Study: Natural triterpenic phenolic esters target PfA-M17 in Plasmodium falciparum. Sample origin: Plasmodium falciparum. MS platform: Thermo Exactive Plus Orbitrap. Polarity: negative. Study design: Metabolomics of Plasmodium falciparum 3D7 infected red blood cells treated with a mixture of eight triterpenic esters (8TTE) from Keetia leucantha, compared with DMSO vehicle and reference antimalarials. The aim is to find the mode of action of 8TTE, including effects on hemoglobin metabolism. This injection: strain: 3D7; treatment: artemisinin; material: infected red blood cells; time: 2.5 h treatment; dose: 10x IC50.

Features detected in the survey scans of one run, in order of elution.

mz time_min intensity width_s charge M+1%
232.974 0.05 4.5e5 51 - -
223.019 0.07 7.5e5 18 - -
217.002 0.08 2.7e6 18 - -
155.001 0.08 7.7e5 6 - -
116.928 0.08 7.1e5 4 - -
299.005 0.08 4.3e5 48 - -
287.888 0.09 5.5e5 51 - -
155.001 0.11 7.8e5 5 - -
96.969 0.12 1.3e6 8 - -
116.928 0.12 8.3e5 12 - -
270.170 0.13 4.1e5 57 - -
96.969 0.22 1.1e6 6 - -
96.969 0.33 1.1e6 9 - -
155.001 0.34 8.2e5 15 - -
116.928 0.35 8.5e5 7 - -
96.969 0.41 1.1e6 3 - -
96.969 0.45 1.1e6 2 - -
116.928 0.45 9.4e5 3 - -
217.002 0.46 2.6e6 19 1 7
155.001 0.46 8.4e5 13 - -
96.969 0.47 1.1e6 5 - -
116.928 0.53 1.0e6 7 - -
116.928 0.56 9.6e5 2 - -
96.969 0.59 1.1e6 3 - -
116.928 0.59 1.0e6 2 - -
217.002 0.64 2.5e6 14 - -
96.969 0.65 1.1e6 9 - -
116.928 0.71 1.1e6 7 - -
226.144 0.80 4.5e5 23 - -
116.928 0.81 1.1e6 10 - -
96.969 0.81 1.0e6 6 - -
343.035 0.85 3.4e6 3 1 29
236.991 0.85 9.3e5 4 1 4
176.980 0.85 6.0e5 4 1 4
425.038 0.87 5.3e5 3 1 27
507.041 0.87 4.3e5 3 1 29
284.028 0.88 6.0e5 5 1 26
169.047 0.88 5.3e5 2 - -
178.972 0.88 3.8e5 4 1 6
365.030 0.89 3.1e6 5 1 13
